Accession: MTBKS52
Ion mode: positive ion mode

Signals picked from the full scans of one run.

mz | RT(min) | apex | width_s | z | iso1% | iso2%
340.370 | 12.35 | 2.9e1 | 5 | - | - | -
169.986 | 12.35 | 9.1e0 | 6 | - | - | -
523.366 | 12.35 | 1.1e2 | 3 | - | - | -
100.016 | 12.35 | 2.3e1 | 5 | - | - | -
182.972 | 12.36 | 6.5e1 | 9 | - | - | -
113.015 | 12.36 | 2.0e1 | 6 | - | - | -
256.911 | 12.36 | 1.1e1 | 7 | - | - | -
111.521 | 12.37 | 4.6e1 | 19 | - | - | -
141.004 | 12.37 | 3.4e1 | 9 | - | - | -
600.490 | 12.37 | 1.4e1 | 7 | - | - | -
491.200 | 12.37 | 7.4e0 | 6 | - | - | -
139.992 | 12.38 | 7.6e1 | 21 | - | - | -
101.502 | 12.38 | 6.5e0 | 2 | - | - | -
579.293 | 12.39 | 5.1e1 | 4 | - | - | -
114.070 | 12.39 | 1.1e1 | 5 | - | - | -
103.962 | 12.40 | 4.1e0 | 4 | - | - | -
459.318 | 12.41 | 1.5e1 | 5 | - | - | -
111.978 | 12.41 | 1.4e1 | 7 | - | - | -
159.972 | 12.41 | 1.1e1 | 6 | - | - | -
112.283 | 12.41 | 3.0e0 | 5 | - | - | -
115.969 | 12.42 | 3.7e1 | 15 | - | - | -
154.982 | 12.42 | 3.5e1 | 4 | - | - | -
197.001 | 12.42 | 4.1e0 | 4 | - | - | -
480.318 | 12.43 | 5.6e1 | 7 | - | - | -
184.994 | 12.43 | 5.1e1 | 4 | - | - | -
415.289 | 12.44 | 2.9e1 | 5 | - | - | -
113.966 | 12.45 | 5.5e1 | 11 | - | - | -
108.962 | 12.45 | 1.6e1 | 5 | - | - | -
258.911 | 12.45 | 1.2e1 | 5 | - | - | -
151.993 | 12.45 | 1.1e1 | 4 | - | - | -
184.990 | 12.46 | 6.2e1 | 6 | - | - | -
108.969 | 12.46 | 9.9e0 | 8 | - | - | -
159.970 | 12.46 | 1.0e1 | 3 | - | - | -
481.311 | 12.47 | 1.6e1 | 4 | - | - | -
544.304 | 12.47 | 9.1e0 | 5 | - | - | -
419.241 | 12.47 | 3.0e0 | 5 | - | - | -
186.974 | 12.48 | 4.9e1 | 4 | - | - | -
523.366 | 12.49 | 8.5e1 | 3 | - | - | -
160.987 | 12.49 | 4.4e0 | 2 | - | - | -
112.969 | 12.50 | 1.1e1 | 2 | - | - | -
126.982 | 12.51 | 1.6e1 | 6 | - | - | -
242.890 | 12.51 | 8.1e0 | 5 | - | - | -
110.521 | 12.52 | 9.1e0 | 5 | - | - | -
498.387 | 12.52 | 4.1e0 | 4 | - | - | -
517.375 | 12.52 | 4.0e1 | 5 | - | - | -
117.959 | 12.52 | 1.9e1 | 10 | - | - | -
102.027 | 12.52 | 7.1e0 | 4 | - | - | -
141.963 | 12.53 | 6.6e1 | 5 | - | - | -
556.438 | 12.53 | 3.2e1 | 8 | - | - | -
112.518 | 12.53 | 2.6e1 | 4 | - | - | -
108.961 | 12.53 | 1.4e1 | 4 | - | - | -
171.992 | 12.53 | 7.7e0 | 2 | - | - | -
295.885 | 12.53 | 6.1e0 | 6 | - | - | -
195.997 | 12.54 | 1.6e1 | 7 | - | - | -
473.204 | 12.55 | 4.1e0 | 4 | - | - | -
125.972 | 12.56 | 2.0e1 | 6 | - | - | -
523.366 | 12.57 | 7.3e1 | 5 | - | - | -
143.967 | 12.57 | 5.0e1 | 13 | - | - | -
165.996 | 12.57 | 3.3e1 | 4 | - | - | -
130.964 | 12.57 | 2.0e1 | 6 | - | - | -
517.379 | 12.58 | 5.2e1 | 7 | - | - | -
140.958 | 12.58 | 3.5e1 | 9 | - | - | -
605.423 | 12.58 | 1.1e1 | 5 | - | - | -
518.356 | 12.59 | 1.1e1 | 4 | - | - | -
152.984 | 12.59 | 5.1e0 | 6 | - | - | -
223.989 | 12.60 | 3.7e1 | 13 | - | - | -
103.964 | 12.60 | 7.1e0 | 9 | - | - | -
146.971 | 12.60 | 7.1e0 | 2 | - | - | -
101.514 | 12.60 | 6.4e0 | 5 | - | - | -
154.979 | 12.61 | 5.2e1 | 6 | - | - | -
128.955 | 12.61 | 2.9e1 | 12 | - | - | -
100.014 | 12.61 | 1.4e1 | 6 | - | - | -
561.408 | 12.62 | 2.7e1 | 3 | - | - | -
101.067 | 12.62 | 1.7e1 | 4 | - | - | -
513.429 | 12.62 | 1.3e1 | 5 | - | - | -
113.967 | 12.63 | 5.4e1 | 23 | - | - | -
164.002 | 12.63 | 8.1e0 | 4 | - | - | -
507.291 | 12.63 | 1.5e1 | 5 | - | - | -
117.955 | 12.63 | 1.2e1 | 5 | - | - | -
130.971 | 12.64 | 1.8e1 | 4 | - | - | -
144.978 | 12.64 | 1.5e1 | 3 | - | - | -
114.012 | 12.64 | 1.0e1 | 3 | - | - | -
140.995 | 12.65 | 4.0e1 | 6 | - | - | -
124.960 | 12.65 | 8.1e0 | 5 | - | - | -
101.004 | 12.65 | 7.1e0 | 7 | - | - | -
140.949 | 12.66 | 2.3e1 | 8 | - | - | -
271.893 | 12.67 | 9.8e0 | 5 | - | - | -
473.345 | 12.68 | 9.5e1 | 4 | - | - | -
468.386 | 12.68 | 5.0e1 | 11 | - | - | -
340.352 | 12.68 | 4.8e1 | 4 | - | - | -
241.892 | 12.68 | 2.6e1 | 3 | - | - | -
114.984 | 12.68 | 9.1e0 | 4 | - | - | -
101.071 | 12.69 | 2.0e1 | 7 | - | - | -
498.314 | 12.69 | 9.1e0 | 5 | - | - | -
146.988 | 12.70 | 7.1e0 | 5 | - | - | -
213.892 | 12.70 | 6.1e0 | 5 | - | - | -
112.081 | 12.70 | 5.1e0 | 4 | - | - | -
108.963 | 12.72 | 1.6e1 | 8 | - | - | -
179.002 | 12.72 | 1.6e1 | 5 | - | - | -
108.018 | 12.72 | 9.7e0 | 4 | - | - | -
